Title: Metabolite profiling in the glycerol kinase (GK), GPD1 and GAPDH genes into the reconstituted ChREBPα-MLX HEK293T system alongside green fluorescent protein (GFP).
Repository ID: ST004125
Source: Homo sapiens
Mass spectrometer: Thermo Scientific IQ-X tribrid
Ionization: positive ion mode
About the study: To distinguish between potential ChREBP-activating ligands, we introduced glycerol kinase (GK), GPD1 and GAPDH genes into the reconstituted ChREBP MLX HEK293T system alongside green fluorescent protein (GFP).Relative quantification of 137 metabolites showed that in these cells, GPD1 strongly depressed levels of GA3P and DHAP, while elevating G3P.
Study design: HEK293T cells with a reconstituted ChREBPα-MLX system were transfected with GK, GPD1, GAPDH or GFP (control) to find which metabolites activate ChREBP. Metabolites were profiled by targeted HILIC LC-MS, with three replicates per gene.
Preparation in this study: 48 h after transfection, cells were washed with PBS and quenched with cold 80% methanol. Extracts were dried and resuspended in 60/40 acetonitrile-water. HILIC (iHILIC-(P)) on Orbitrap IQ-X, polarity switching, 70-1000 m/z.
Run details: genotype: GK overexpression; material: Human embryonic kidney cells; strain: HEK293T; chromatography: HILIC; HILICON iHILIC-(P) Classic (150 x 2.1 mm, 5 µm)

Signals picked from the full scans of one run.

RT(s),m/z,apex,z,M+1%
217,248.128,1.7e5,-,-
217,175.108,1.4e5,-,-
217,310.202,8.3e4,-,-
217,468.200,5.8e4,-,-
217,339.122,5.4e4,-,-
217,526.432,4.5e4,-,-
217,424.364,4.1e4,-,-
217,185.100,3.0e4,-,-
218,264.144,8.4e4,-,-
218,116.034,5.5e4,-,-
218,180.088,4.8e4,-,-
218,421.200,4.7e4,-,-
218,220.145,4.2e4,-,-
218,361.215,4.1e4,-,-
218,350.087,3.9e4,-,-
218,394.353,3.6e4,-,-
218,220.981,3.5e4,-,-
218,103.956,3.0e4,-,-
220,72.081,2.7e5,-,-
220,86.097,2.5e5,-,-
220,158.154,1.8e5,-,-
220,194.154,1.3e5,-,-
220,80.050,1.0e5,-,-
220,121.966,7.7e4,-,-
220,231.139,6.3e4,-,-
220,305.117,4.7e4,-,-
220,192.087,4.2e4,-,-
220,115.123,3.8e4,-,-
220,394.048,3.2e4,-,-
220,202.065,3.2e4,-,-
221,238.108,9.4e4,-,-
221,105.074,5.2e4,-,-
221,119.090,5.1e4,-,-
221,135.115,4.2e4,-,-
221,97.040,3.2e4,-,-
223,128.071,3.5e5,-,-
223,203.139,3.3e5,1,10
223,162.076,3.2e5,-,-
223,377.146,2.8e5,1,19
223,144.066,1.6e5,-,-
223,237.124,1.3e5,1,18
223,212.165,1.2e5,-,-
223,133.080,5.8e4,-,-
223,258.091,4.9e4,-,-
223,241.155,4.3e4,-,-
223,116.107,3.8e4,-,-
223,240.160,3.8e4,-,-
223,325.213,3.6e4,-,-
223,614.484,3.3e4,-,-
223,200.128,3.2e4,-,-
223,228.233,3.1e4,-,-
223,332.186,3.0e4,-,-
224,99.055,2.5e5,-,-
224,400.245,8.1e4,-,-
224,257.150,6.5e4,-,-
224,117.066,4.4e4,-,-
224,191.092,4.2e4,-,-
224,157.134,4.0e4,-,-
224,163.133,3.6e4,-,-
224,314.171,3.2e4,-,-
226,86.060,5.1e5,-,-
226,176.092,2.3e5,-,-
226,257.114,2.2e5,1,13
226,155.082,1.4e5,-,-
226,245.113,5.3e4,-,-
226,76.039,4.7e4,-,-
226,402.188,4.0e4,-,-
226,280.097,4.0e4,-,-
226,163.054,3.5e4,-,-
226,369.214,3.4e4,-,-
226,284.295,3.2e4,-,-
226,260.124,3.1e4,-,-
226,277.095,3.0e4,-,-
227,104.107,4.6e5,-,-
227,144.982,4.4e5,-,-
227,125.071,2.9e5,-,-
227,146.980,2.1e5,-,-
227,209.129,1.4e5,-,-
227,266.139,8.8e4,-,-
227,172.074,7.6e4,-,-
227,306.077,6.4e4,-,-
227,166.079,6.0e4,-,-
227,252.025,5.4e4,-,-
227,421.174,3.8e4,-,-
229,124.087,3.6e5,-,-
229,94.930,3.6e4,-,-
230,99.055,2.1e5,-,-
230,219.080,1.9e5,-,-
230,126.066,4.8e4,-,-
230,160.133,3.9e4,-,-
231,224.074,3.0e5,1,11
231,236.128,1.5e5,-,-
231,515.210,1.1e5,-,-
231,159.077,7.4e4,-,-
231,245.150,6.7e4,-,-
231,304.212,6.6e4,-,-
231,290.117,5.8e4,-,-
231,341.182,5.3e4,-,-
231,100.039,5.3e4,-,-
231,296.065,4.4e4,-,-
231,313.176,3.9e4,-,-
231,290.197,3.7e4,-,-
231,71.050,3.5e4,-,-
233,233.152,5.2e5,-,-
233,173.081,4.2e5,-,-
233,187.058,4.0e5,-,-
233,203.032,2.6e5,-,-
233,103.039,1.8e5,-,-
233,119.070,1.3e5,-,-
233,137.059,1.3e5,-,-
233,343.198,1.0e5,-,-
233,193.065,5.3e4,-,-
234,289.122,5.7e5,1,13
234,158.118,5.6e5,1,9
234,174.076,4.7e5,-,-
234,95.060,4.3e5,1,12
234,306.149,4.3e5,1,13
234,180.077,3.1e5,-,-
234,196.097,2.9e5,-,-
234,323.106,2.5e5,1,17
234,147.065,2.3e5,-,-
234,158.081,2.2e5,-,-
234,199.085,2.1e5,-,-
234,85.029,1.6e5,-,-
234,208.064,1.6e5,-,-
234,196.058,1.2e5,-,-
234,87.044,9.8e4,-,-
234,204.123,9.7e4,-,-
234,212.032,9.4e4,-,-
234,727.388,7.5e4,-,-
234,368.143,6.7e4,-,-
234,199.144,6.6e4,-,-
234,290.143,5.6e4,-,-
234,231.225,5.5e4,-,-
234,87.063,4.8e4,-,-
234,189.087,4.3e4,-,-
234,215.158,3.5e4,-,-
234,231.134,3.4e4,-,-
234,127.050,3.0e4,-,-
236,160.043,6.0e5,-,-
236,307.133,6.0e5,-,-
236,454.186,5.4e5,-,-
236,142.063,5.2e5,-,-
236,148.061,4.4e5,-,-
236,631.805,4.1e5,-,-
236,301.176,3.5e5,-,-
236,246.145,3.3e5,-,-
236,727.837,2.5e5,-,-
236,157.061,2.5e5,-,-
236,329.182,2.4e5,-,-
236,290.135,2.4e5,-,-
236,346.162,2.3e5,-,-
236,310.129,2.2e5,-,-
236,243.116,1.7e5,-,-
236,373.209,1.5e5,-,-
236,276.127,1.5e5,-,-
236,102.055,1.3e5,-,-
236,328.151,1.3e5,-,-
236,277.101,1.2e5,-,-
236,713.372,1.1e5,-,-
236,253.119,9.0e4,-,-
236,302.171,8.5e4,-,-
236,185.092,7.8e4,-,-
236,303.167,7.2e4,-,-
236,278.117,7.1e4,-,-
236,204.087,7.1e4,-,-
236,443.214,5.8e4,-,-
236,310.139,5.1e4,-,-
236,302.135,4.6e4,-,-
236,100.022,4.6e4,-,-
236,97.076,4.5e4,-,-
236,382.173,4.1e4,-,-
236,400.220,4.0e4,-,-
237,164.038,4.9e5,-,-
237,371.168,3.6e5,1,13
237,114.061,2.0e5,-,-
237,175.108,1.0e5,-,-
237,257.054,9.9e4,-,-
237,214.065,3.7e4,-,-
239,201.087,1.4e5,-,-
239,219.098,1.3e5,-,-
239,422.214,1.3e5,1,24
239,114.073,7.7e4,-,-
239,333.124,3.7e4,-,-
239,106.050,3.6e4,-,-
240,115.063,4.6e5,1,5
240,328.097,2.1e5,-,-
240,269.125,1.3e5,-,-
240,136.048,1.2e5,-,-
240,86.071,1.0e5,-,-
240,214.144,6.6e4,-,-
240,366.096,6.6e4,-,-
240,182.081,6.3e4,-,-
240,350.122,5.4e4,-,-
240,231.098,4.0e4,-,-
240,216.136,3.1e4,-,-
242,152.022,1.8e5,-,-
242,228.122,1.1e5,-,-
242,114.057,8.9e4,-,-
242,114.075,4.1e4,-,-
